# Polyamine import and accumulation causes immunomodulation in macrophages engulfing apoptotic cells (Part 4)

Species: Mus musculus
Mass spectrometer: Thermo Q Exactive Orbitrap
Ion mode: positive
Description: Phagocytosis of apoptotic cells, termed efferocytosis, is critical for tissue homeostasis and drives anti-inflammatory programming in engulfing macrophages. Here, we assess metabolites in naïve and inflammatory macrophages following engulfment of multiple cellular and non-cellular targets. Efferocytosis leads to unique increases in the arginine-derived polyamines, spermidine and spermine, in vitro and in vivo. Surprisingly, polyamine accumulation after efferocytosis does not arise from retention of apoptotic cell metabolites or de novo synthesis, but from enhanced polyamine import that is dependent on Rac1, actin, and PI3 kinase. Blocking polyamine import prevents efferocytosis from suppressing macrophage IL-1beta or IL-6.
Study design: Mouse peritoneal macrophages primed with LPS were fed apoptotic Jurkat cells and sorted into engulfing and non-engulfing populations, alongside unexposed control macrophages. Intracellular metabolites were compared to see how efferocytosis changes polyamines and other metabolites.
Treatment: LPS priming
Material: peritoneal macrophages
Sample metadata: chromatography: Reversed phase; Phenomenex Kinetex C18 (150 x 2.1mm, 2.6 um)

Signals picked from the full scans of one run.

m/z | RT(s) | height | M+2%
100.087 | 90 | 3.5e4 | -
99.014 | 90 | 1.7e5 | -
129.054 | 90 | 5.5e4 | -
174.994 | 90 | 4.7e4 | -
215.983 | 90 | 4.7e4 | -
154.086 | 90 | 4.5e4 | -
143.011 | 90 | 4.4e4 | -
131.090 | 90 | 3.6e4 | -
186.018 | 90 | 3.5e4 | -
136.087 | 90 | 3.5e4 | -
232.998 | 90 | 3.3e4 | -
164.070 | 91 | 4.9e4 | -
271.226 | 91 | 4.3e4 | -
112.062 | 91 | 3.6e4 | -
187.096 | 91 | 4.1e4 | -
111.538 | 91 | 3.4e4 | -
128.082 | 91 | 3.3e4 | -
94.066 | 92 | 1.4e5 | -
123.044 | 92 | 1.3e5 | -
111.044 | 92 | 5.6e4 | -
74.024 | 92 | 4.4e4 | -
129.054 | 92 | 4.1e4 | -
95.061 | 92 | 3.7e4 | -
200.995 | 92 | 3.7e4 | -
94.006 | 92 | 3.6e4 | -
110.522 | 92 | 2.4e5 | -
86.024 | 92 | 4.9e4 | -
159.964 | 92 | 4.5e4 | -
85.060 | 92 | 3.6e4 | -
112.520 | 92 | 6.2e4 | -
81.521 | 93 | 1.1e6 | -
355.042 | 93 | 4.1e4 | -
87.005 | 93 | 3.2e4 | -
151.087 | 93 | 3.0e4 | -
153.077 | 93 | 3.6e4 | -
158.981 | 93 | 3.5e4 | -
95.050 | 93 | 3.2e4 | -
112.029 | 94 | 4.2e4 | -
108.056 | 94 | 8.6e4 | -
186.131 | 94 | 6.4e4 | -
94.546 | 94 | 5.1e4 | -
76.042 | 94 | 4.3e4 | -
224.988 | 94 | 4.3e4 | -
200.991 | 94 | 3.5e4 | -
90.977 | 95 | 6.3e4 | -
85.051 | 95 | 6.0e4 | -
159.076 | 95 | 4.4e4 | -
130.123 | 95 | 4.2e4 | -
180.044 | 95 | 4.1e4 | -
211.131 | 95 | 3.8e4 | -
173.081 | 95 | 4.9e4 | -
116.082 | 95 | 4.1e4 | -
96.056 | 96 | 3.4e4 | -
337.061 | 96 | 1.6e5 | -
250.147 | 96 | 8.4e4 | -
139.048 | 96 | 4.7e4 | -
129.054 | 96 | 4.6e4 | -
196.016 | 96 | 4.0e4 | -
178.086 | 96 | 4.0e4 | -
208.190 | 96 | 4.1e5 | -
216.123 | 96 | 7.4e4 | -
211.169 | 96 | 4.9e4 | -
236.938 | 96 | 4.9e4 | -
170.081 | 96 | 4.3e4 | -
359.043 | 96 | 3.6e4 | -
358.995 | 97 | 5.9e4 | -
197.153 | 97 | 5.3e4 | -
373.015 | 97 | 4.8e4 | -
199.096 | 97 | 3.2e4 | -
224.128 | 97 | 6.6e5 | -
158.972 | 97 | 7.0e4 | -
104.046 | 97 | 5.1e4 | -
167.977 | 97 | 4.6e4 | -
217.154 | 98 | 5.0e4 | -
370.023 | 98 | 6.8e4 | -
115.039 | 98 | 6.3e4 | -
428.035 | 98 | 5.2e4 | -
200.995 | 98 | 3.9e4 | -
227.164 | 98 | 3.8e4 | -
142.050 | 98 | 3.7e4 | -
69.071 | 98 | 4.6e4 | -
271.226 | 98 | 3.8e4 | -
129.055 | 99 | 5.2e4 | -
116.972 | 99 | 1.3e5 | -
393.001 | 99 | 8.1e4 | -
85.048 | 99 | 6.5e4 | -
113.035 | 99 | 5.8e4 | -
159.065 | 99 | 4.3e4 | -
371.019 | 99 | 6.2e5 | -
86.097 | 99 | 5.0e5 | -
161.969 | 99 | 2.4e5 | -
163.965 | 99 | 9.7e4 | -
129.102 | 99 | 5.5e4 | -
156.065 | 99 | 4.7e4 | -
130.097 | 99 | 3.9e4 | -
138.980 | 99 | 3.8e4 | -
140.962 | 100 | 1.0e5 | -
99.014 | 100 | 9.9e4 | -
190.993 | 100 | 5.4e4 | -
184.961 | 100 | 4.4e4 | -
101.012 | 100 | 4.3e4 | -
436.341 | 100 | 3.7e4 | -
125.071 | 100 | 4.7e5 | -
98.014 | 100 | 4.4e5 | -
180.138 | 100 | 1.5e5 | -
204.966 | 100 | 8.9e4 | -
145.954 | 100 | 7.5e4 | -
118.967 | 100 | 6.8e4 | -
159.963 | 100 | 4.9e4 | -
156.138 | 100 | 2.8e5 | -
210.112 | 100 | 1.2e5 | -
101.509 | 100 | 9.2e4 | -
108.518 | 101 | 3.0e5 | -
247.166 | 101 | 6.7e5 | -
133.975 | 101 | 3.7e5 | -
111.056 | 101 | 3.5e5 | -
165.113 | 101 | 2.4e5 | -
222.112 | 101 | 2.2e5 | -
89.072 | 101 | 2.0e5 | -
100.014 | 101 | 1.4e5 | -
151.096 | 101 | 1.3e5 | -
206.138 | 101 | 1.1e5 | -
196.154 | 101 | 9.3e4 | -
141.055 | 101 | 4.7e4 | -
81.045 | 101 | 4.6e4 | -
208.133 | 101 | 5.5e5 | -
75.045 | 101 | 3.8e5 | -
235.000 | 101 | 3.2e5 | -
166.097 | 101 | 2.4e5 | -
135.970 | 101 | 1.4e5 | -
152.082 | 101 | 1.4e5 | -
149.082 | 101 | 1.2e5 | -
354.011 | 101 | 7.8e4 | -
172.985 | 101 | 7.2e4 | -
135.067 | 101 | 6.9e4 | -
151.087 | 101 | 5.0e4 | -
709.934 | 102 | 5.0e5 | -
710.077 | 102 | 4.6e5 | -
112.519 | 102 | 3.2e5 | -
236.128 | 102 | 2.0e5 | -
230.139 | 102 | 1.6e5 | -
138.103 | 102 | 7.9e4 | -
303.883 | 102 | 7.1e4 | -
253.010 | 102 | 7.0e4 | -
195.122 | 102 | 1.1e6 | -
100.510 | 102 | 8.0e5 | -
240.180 | 102 | 6.7e5 | -
140.996 | 102 | 3.6e5 | -
827.921 | 102 | 2.9e5 | -
217.104 | 102 | 2.5e5 | -
276.026 | 102 | 1.9e5 | -
340.464 | 102 | 1.7e5 | -
143.959 | 102 | 1.7e5 | -
124.039 | 102 | 1.4e5 | -
122.097 | 102 | 1.2e5 | -
109.516 | 102 | 1.1e5 | -
232.980 | 102 | 1.1e5 | -
119.957 | 102 | 7.2e4 | -
178.949 | 102 | 7.0e4 | -
236.956 | 102 | 6.5e4 | -
254.968 | 102 | 6.0e4 | -
154.086 | 102 | 5.5e4 | -
199.987 | 102 | 1.1e6 | -
117.960 | 102 | 5.9e5 | -
200.972 | 102 | 4.7e5 | -
112.967 | 102 | 2.6e5 | -
175.012 | 102 | 1.5e5 | -
125.964 | 102 | 9.7e4 | -
162.102 | 102 | 7.2e4 | -
125.972 | 102 | 7.0e4 | -
141.102 | 102 | 6.1e4 | -
83.086 | 102 | 5.0e4 | -
153.138 | 103 | 1.3e6 | -
239.148 | 103 | 6.5e5 | -
284.206 | 103 | 4.6e5 | -
123.092 | 103 | 3.7e5 | -
256.175 | 103 | 3.0e5 | -
126.972 | 103 | 2.8e5 | -
227.982 | 103 | 1.9e5 | -
252.972 | 103 | 1.5e5 | -
108.081 | 103 | 7.4e4 | -
79.000 | 103 | 6.4e4 | -
125.107 | 103 | 5.9e4 | -
300.201 | 103 | 9.3e5 | -
205.097 | 103 | 7.2e5 | -
188.070 | 103 | 3.9e5 | -
328.232 | 103 | 3.6e5 | -
283.175 | 103 | 3.5e5 | -
150.128 | 103 | 3.2e5 | -
144.138 | 103 | 2.8e5 | -
184.122 | 103 | 2.6e5 | -
136.112 | 103 | 1.9e5 | -
142.086 | 103 | 1.6e5 | -
142.991 | 103 | 1.3e5 | -
112.518 | 103 | 1.2e5 | -
222.148 | 103 | 1.0e5 | -
136.087 | 103 | 8.8e4 | -
85.040 | 103 | 8.4e4 | -
202.996 | 103 | 7.1e4 | -
180.159 | 103 | 2.1e5 | -
197.992 | 103 | 8.2e4 | -
138.480 | 103 | 6.3e4 | -
178.134 | 104 | 1.4e6 | -
344.227 | 104 | 1.1e6 | -
89.060 | 104 | 2.0e5 | -
372.258 | 104 | 1.8e5 | -
122.071 | 104 | 1.5e5 | -
234.169 | 104 | 1.5e5 | -
248.185 | 104 | 8.7e4 | -
171.959 | 104 | 7.2e4 | -
388.253 | 104 | 6.9e5 | -
158.096 | 104 | 6.6e5 | -
135.102 | 104 | 4.6e5 | -
648.676 | 104 | 4.0e5 | -
778.009 | 104 | 3.6e5 | -
778.209 | 104 | 3.2e5 | -
174.112 | 104 | 3.0e5 | -
778.409 | 104 | 2.7e5 | -
216.138 | 104 | 2.1e5 | -
227.175 | 104 | 1.6e5 | -
144.081 | 104 | 8.7e4 | -
137.107 | 104 | 8.4e4 | -
648.509 | 104 | 4.6e5 | -
432.279 | 104 | 3.8e5 | -
476.305 | 104 | 2.4e5 | -
156.102 | 104 | 2.3e5 | -
116.018 | 104 | 1.5e5 | -
268.175 | 104 | 1.2e5 | -
178.112 | 105 | 3.1e5 | -
160.133 | 105 | 2.6e5 | -
213.112 | 105 | 9.0e4 | -
112.024 | 105 | 6.6e4 | -
115.076 | 105 | 2.3e5 | -
159.084 | 105 | 1.9e5 | -
176.952 | 105 | 1.7e5 | -
99.081 | 105 | 9.3e4 | -
112.520 | 105 | 5.4e5 | -
141.091 | 105 | 2.3e5 | -
129.102 | 105 | 9.7e4 | -
117.091 | 105 | 6.7e4 | -
158.117 | 106 | 5.2e5 | -
217.143 | 106 | 3.1e5 | -
239.125 | 106 | 2.4e5 | -
215.125 | 106 | 2.2e5 | -
193.143 | 106 | 1.8e5 | -
203.175 | 106 | 1.3e5 | -
121.101 | 106 | 1.0e5 | -
95.086 | 106 | 9.7e4 | -
210.110 | 106 | 7.5e5 | -
142.123 | 106 | 5.8e5 | -
238.201 | 106 | 3.4e5 | -
124.112 | 106 | 1.9e5 | -
149.023 | 106 | 1.7e5 | -
199.132 | 106 | 1.5e5 | -
152.107 | 106 | 9.2e4 | -
123.081 | 106 | 7.8e5 | -
215.978 | 106 | 4.1e5 | -
166.991 | 106 | 2.4e5 | -
262.201 | 106 | 1.9e5 | -
184.485 | 106 | 1.3e5 | -
246.169 | 106 | 1.3e5 | -
176.143 | 106 | 1.2e5 | -
118.032 | 106 | 1.1e5 | -
363.237 | 107 | 5.2e5 | -
212.164 | 107 | 2.7e5 | -
153.091 | 107 | 2.7e5 | -
116.524 | 107 | 2.5e5 | -
181.122 | 107 | 2.3e5 | -
385.219 | 107 | 2.1e5 | -
241.203 | 107 | 1.7e5 | -
97.065 | 107 | 1.6e5 | -
214.012 | 107 | 1.3e5 | -
125.060 | 107 | 1.3e5 | -
159.986 | 107 | 9.1e4 | -
101.035 | 107 | 8.3e4 | -
195.993 | 107 | 1.2e6 | -
90.092 | 107 | 9.6e5 | -
178.990 | 107 | 4.5e5 | -
120.026 | 107 | 2.4e5 | -
208.039 | 107 | 2.4e5 | -
180.044 | 107 | 2.2e5 | -
100.113 | 107 | 2.2e5 | -
125.530 | 107 | 2.1e5 | -
260.185 | 107 | 1.8e5 | -
183.101 | 107 | 1.8e5 | -
113.096 | 107 | 1.7e5 | -
185.989 | 107 | 1.6e5 | -
408.295 | 107 | 1.5e5 | -
98.962 | 107 | 1.3e5 | -
245.138 | 107 | 1.2e5 | -
232.154 | 107 | 1.2e5 | -
211.144 | 107 | 1.2e5 | -
196.993 | 107 | 1.1e5 | -
168.998 | 107 | 1.1e5 | -
149.117 | 107 | 1.0e5 | -
138.055 | 107 | 7.4e4 | -
113.108 | 107 | 6.3e5 | -
165.983 | 107 | 2.7e5 | -
345.226 | 107 | 1.9e5 | -
380.263 | 107 | 1.8e5 | -
202.509 | 107 | 1.3e5 | -
157.988 | 107 | 1.2e5 | -
91.009 | 107 | 1.1e5 | -
121.023 | 107 | 1.1e5 | -
295.994 | 107 | 8.2e4 | -
112.520 | 108 | 8.7e5 | -
130.522 | 108 | 5.5e5 | -
217.979 | 108 | 3.2e5 | -
136.531 | 108 | 2.2e5 | -
293.999 | 108 | 2.1e5 | -
302.305 | 108 | 2.0e5 | -
268.211 | 108 | 1.5e5 | -
119.014 | 108 | 1.5e5 | -
143.107 | 108 | 1.3e5 | -
140.951 | 108 | 1.2e5 | -
213.171 | 108 | 1.1e5 | -
210.148 | 108 | 1.1e5 | -
85.040 | 108 | 8.8e4 | -
132.048 | 108 | 8.5e4 | -
250.146 | 108 | 8.5e4 | -
186.981 | 108 | 1.1e6 | -
102.092 | 108 | 9.5e5 | -
153.993 | 108 | 8.1e5 | -
167.998 | 108 | 7.9e5 | -
111.519 | 108 | 7.8e5 | -
240.180 | 108 | 6.2e5 | -
198.127 | 108 | 6.0e5 | -
186.149 | 108 | 5.3e5 | -
181.988 | 108 | 4.8e5 | -
265.211 | 108 | 4.8e5 | -
174.957 | 108 | 4.1e5 | -
109.023 | 108 | 3.7e5 | -
258.169 | 108 | 3.5e5 | -
157.994 | 108 | 2.6e5 | -
89.009 | 108 | 2.1e5 | -
73.085 | 108 | 1.7e5 | -
169.086 | 108 | 1.6e5 | -
230.139 | 108 | 1.5e5 | -
137.037 | 108 | 1.3e5 | -
170.469 | 108 | 1.3e5 | -
303.883 | 108 | 1.2e5 | -
73.066 | 108 | 1.2e5 | -
207.501 | 108 | 1.2e5 | -
235.190 | 108 | 9.9e4 | -
182.961 | 108 | 9.3e4 | -
284.206 | 108 | 9.1e4 | -
150.996 | 108 | 8.1e4 | -
151.075 | 108 | 8.0e4 | -
223.988 | 108 | 1.4e6 | -
194.115 | 108 | 1.3e6 | -
155.106 | 108 | 1.3e6 | -
212.143 | 108 | 1.0e6 | -
226.012 | 108 | 9.1e5 | -
173.117 | 108 | 6.3e5 | -
116.107 | 108 | 5.7e5 | -
215.983 | 108 | 5.7e5 | -
110.522 | 108 | 4.5e5 | -
114.017 | 108 | 4.4e5 | -
108.023 | 108 | 3.6e5 | -
160.983 | 108 | 2.9e5 | -
137.096 | 108 | 2.7e5 | -
123.049 | 108 | 2.3e5 | -
207.017 | 108 | 2.1e5 | -
275.232 | 108 | 1.8e5 | -
288.180 | 108 | 1.7e5 | -
188.978 | 108 | 1.7e5 | -
143.981 | 108 | 1.6e5 | -
237.019 | 108 | 1.6e5 | -
98.097 | 108 | 1.4e5 | -
169.133 | 108 | 1.3e5 | -
139.086 | 108 | 1.3e5 | -
193.504 | 108 | 1.1e5 | -
227.127 | 108 | 1.0e5 | -
159.989 | 108 | 9.6e4 | -
136.087 | 108 | 9.6e4 | -
209.013 | 108 | 8.9e4 | -
182.017 | 108 | 8.5e4 | -
156.138 | 108 | 7.5e4 | -
235.093 | 108 | 7.0e4 | -
91.505 | 109 | 6.9e5 | -
196.016 | 109 | 3.1e5 | -
125.090 | 109 | 1.6e5 | -
219.975 | 109 | 1.4e5 | -
119.086 | 109 | 1.3e5 | -
162.983 | 109 | 9.5e4 | -
89.507 | 109 | 4.4e5 | -
218.211 | 109 | 4.3e5 | -
200.012 | 109 | 2.7e5 | -
213.982 | 109 | 2.5e5 | -
92.504 | 109 | 1.7e5 | -
126.066 | 109 | 1.3e5 | -
118.123 | 109 | 6.2e4 | -
132.032 | 109 | 1.7e5 | -
296.242 | 109 | 1.7e5 | -
184.133 | 109 | 1.2e5 | -
182.190 | 109 | 1.2e5 | -
318.227 | 109 | 1.2e5 | -
213.141 | 110 | 6.1e5 | -
251.185 | 110 | 3.8e5 | -
273.166 | 110 | 1.8e5 | -
